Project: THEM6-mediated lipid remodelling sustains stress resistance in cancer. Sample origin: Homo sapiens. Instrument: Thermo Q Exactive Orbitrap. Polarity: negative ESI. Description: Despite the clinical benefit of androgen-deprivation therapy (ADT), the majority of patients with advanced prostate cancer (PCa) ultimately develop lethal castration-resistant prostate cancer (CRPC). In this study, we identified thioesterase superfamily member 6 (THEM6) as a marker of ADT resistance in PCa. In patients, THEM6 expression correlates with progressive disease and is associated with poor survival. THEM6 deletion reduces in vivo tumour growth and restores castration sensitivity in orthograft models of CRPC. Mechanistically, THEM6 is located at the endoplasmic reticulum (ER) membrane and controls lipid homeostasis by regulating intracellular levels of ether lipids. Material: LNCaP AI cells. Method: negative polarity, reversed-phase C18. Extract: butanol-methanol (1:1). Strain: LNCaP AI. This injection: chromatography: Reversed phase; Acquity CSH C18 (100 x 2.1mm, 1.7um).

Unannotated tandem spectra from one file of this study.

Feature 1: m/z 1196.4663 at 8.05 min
96.9697 ... 39
109.0476 ... 5
179.9585 ... 6
198.9172 ... 49
216.9284 ... 100
288.3090 ... 7
314.9074 ... 8
434.3291 ... 8
543.9673 ... 6

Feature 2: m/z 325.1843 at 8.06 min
183.0122 ... 3
283.7586 ... 1
313.9706 ... 1
325.1845 ... 100

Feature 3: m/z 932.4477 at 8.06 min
78.9588 ... 7
88.9607 ... 5
96.9696 ... 32
198.9178 ... 9
253.2173 ... 100
281.2485 ... 83
283.3393 ... 6
670.8614 ... 5
714.5090 ... 54
834.4743 ... 30

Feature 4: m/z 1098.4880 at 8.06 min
78.9588 ... 14
96.9696 ... 66
198.9184 ... 83
216.9285 ... 100
332.8274 ... 7
473.0570 ... 9

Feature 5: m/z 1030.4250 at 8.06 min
75.9483 ... 14
96.9698 ... 30
198.9182 ... 31
216.9286 ... 62
253.2172 ... 65
281.2503 ... 100
281.2774 ... 16
301.2051 ... 16
329.1862 ... 16
333.8154 ... 13
334.0747 ... 15
714.5170 ... 30
803.7665 ... 17
834.4702 ... 56

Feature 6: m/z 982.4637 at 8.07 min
78.9584 ... 16
90.8980 ... 8
96.9696 ... 51
198.9183 ... 15
210.8959 ... 11
261.8569 ... 9
281.2489 ... 50
303.2328 ... 100
369.2313 ... 10
572.8438 ... 10
764.5224 ... 95
884.4786 ... 14
893.7021 ... 12

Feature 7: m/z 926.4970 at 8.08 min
66.0132 ... 4
68.9633 ... 4
78.9588 ... 28
96.9696 ... 100
176.9365 ... 22
194.9465 ... 10
674.3890 ... 6

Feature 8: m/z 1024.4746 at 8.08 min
75.9236 ... 5
78.9587 ... 26
96.9697 ... 100
176.9365 ... 28
194.9464 ... 16
216.1277 ... 7
246.1167 ... 7
306.7557 ... 7
344.2159 ... 8
804.3100 ... 8
828.5311 ... 11

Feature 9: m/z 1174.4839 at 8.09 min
96.9694 ... 100
127.8401 ... 20
194.9469 ... 21
212.1164 ... 18
218.9581 ... 17
606.0222 ... 20
740.8453 ... 18
880.5422 ... 28
882.2728 ... 21
926.5502 ... 21
959.8751 ... 21

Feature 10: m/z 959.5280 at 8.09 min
96.9604 ... 41
132.9285 ... 12
139.9253 ... 13
241.0122 ... 19
279.2329 ... 54
283.2643 ... 30
544.2231 ... 16
861.5451 ... 100
897.9098 ... 16

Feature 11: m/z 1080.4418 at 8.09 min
78.9587 ... 15
96.9695 ... 28
124.1441 ... 13
141.8806 ... 17
198.9185 ... 34
216.9285 ... 75
246.7188 ... 14
281.2470 ... 51
303.2340 ... 94
546.0981 ... 17
680.6771 ... 17
764.5268 ... 73
862.5488 ... 70
884.4892 ... 100
1014.0267 ... 16

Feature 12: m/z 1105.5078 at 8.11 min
275.2540 ... 10
319.6955 ... 10
367.6947 ... 11
543.3254 ... 12
577.3835 ... 11
632.2379 ... 12
777.1340 ... 11
887.5692 ... 100
944.0407 ... 12
1047.4165 ... 11

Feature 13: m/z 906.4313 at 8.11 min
96.9694 ... 30
198.9173 ... 16
253.2179 ... 100
255.2330 ... 29
521.3809 ... 10
529.2032 ... 8
602.6418 ... 9
688.4975 ... 52
766.1814 ... 9
808.4701 ... 12
811.5163 ... 9

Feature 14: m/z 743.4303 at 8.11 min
63.8854 ... 11
72.9354 ... 13
78.9586 ... 32
135.8470 ... 15
152.9958 ... 71
202.9850 ... 16
227.2022 ... 31
253.2172 ... 66
255.2336 ... 100
281.2498 ... 31
525.4011 ... 17
530.9942 ... 19
544.1953 ... 17
645.4547 ... 68

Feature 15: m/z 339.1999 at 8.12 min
56.0286 ... 2
156.8193 ... 3
339.2001 ... 100

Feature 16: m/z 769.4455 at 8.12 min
77.0666 ... 14
78.9588 ... 26
99.9482 ... 18
104.1377 ... 15
109.0195 ... 17
152.9960 ... 69
244.0243 ... 18
253.2174 ... 87
281.2487 ... 100
316.0772 ... 16
417.2398 ... 28
671.4743 ... 64
754.3465 ... 21

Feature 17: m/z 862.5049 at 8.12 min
78.9588 ... 14
96.9698 ... 6
140.0112 ... 4
152.9960 ... 18
196.0386 ... 4
223.0013 ... 9
241.0121 ... 37
242.0158 ... 6
259.0228 ... 4
259.2443 ... 8
279.2333 ... 50
280.2366 ... 30
281.2490 ... 49
283.2647 ... 40
284.2683 ... 21
297.0381 ... 4
303.2334 ... 100
304.2361 ... 5
419.2573 ... 9
420.2593 ... 6
478.2940 ... 8
581.3116 ... 6
582.3163 ... 6
764.5281 ... 30

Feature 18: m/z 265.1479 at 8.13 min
53.9306 ... 1
53.9795 ... 1
67.9044 ... 1
96.9601 ... 27
265.1482 ... 100

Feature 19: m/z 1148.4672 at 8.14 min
96.9697 ... 100
101.0795 ... 10
109.0327 ... 9
169.0614 ... 10
176.9355 ... 16
194.9469 ... 36
415.6610 ... 12
626.1994 ... 11
786.3341 ... 11
835.5243 ... 13
854.5389 ... 38

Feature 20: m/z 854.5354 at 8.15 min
78.9587 ... 30
96.9696 ... 100
279.2329 ... 3

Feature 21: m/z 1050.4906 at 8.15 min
78.9588 ... 36
91.0062 ... 2
96.9696 ... 100
176.9363 ... 18
194.9466 ... 24
453.5441 ... 2
854.5333 ... 15

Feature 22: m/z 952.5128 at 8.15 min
78.9587 ... 30
96.9696 ... 100
176.9357 ... 17
194.9464 ... 12

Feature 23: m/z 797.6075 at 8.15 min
168.0430 ... 3
224.0689 ... 3
241.2176 ... 35
288.2929 ... 100
289.2961 ... 4
466.2931 ... 4
737.5867 ... 18

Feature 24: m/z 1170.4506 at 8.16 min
91.0252 ... 4
96.9696 ... 36
140.9949 ... 4
176.9358 ... 10
194.9470 ... 5
198.9181 ... 79
216.9284 ... 100
258.9870 ... 5
282.2866 ... 5
314.9041 ... 7
410.9045 ... 5
494.6716 ... 5
610.1268 ... 6
790.8505 ... 6

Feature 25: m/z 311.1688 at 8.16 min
139.9118 ... 1
149.0975 ... 1
183.0127 ... 1
203.1330 ... 1
311.1692 ... 100

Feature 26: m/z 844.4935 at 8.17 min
78.9587 ... 5
96.9697 ... 11
105.8873 ... 2
196.0392 ... 4
229.1965 ... 13
239.2393 ... 3
260.8671 ... 3
283.2438 ... 41
319.6945 ... 3
327.2333 ... 100
360.3882 ... 3
375.7997 ... 3
418.2713 ... 5
436.2827 ... 31
614.0823 ... 3
746.5151 ... 45

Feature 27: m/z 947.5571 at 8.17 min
78.9588 ... 28
88.9131 ... 3
96.9697 ... 100
176.9357 ... 19
191.9583 ... 2
194.9471 ... 15
277.7943 ... 3
280.8339 ... 3
307.1786 ... 3
445.5325 ... 3
454.9750 ... 3
600.1627 ... 3
900.1271 ... 3

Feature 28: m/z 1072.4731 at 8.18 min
77.0029 ... 7
78.9587 ... 28
96.9696 ... 53
194.9470 ... 8
198.9185 ... 65
216.9285 ... 100
299.2382 ... 7
308.9690 ... 7
338.9767 ... 7
909.6906 ... 9

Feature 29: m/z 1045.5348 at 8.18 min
78.9588 ... 31
96.9696 ... 100
139.0174 ... 5
176.9363 ... 23
194.9465 ... 19
219.1333 ... 4
275.0370 ... 4
373.9771 ... 4
428.0774 ... 5
849.5775 ... 9

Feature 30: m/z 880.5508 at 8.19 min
78.9588 ... 28
96.9696 ... 100
408.9845 ... 2
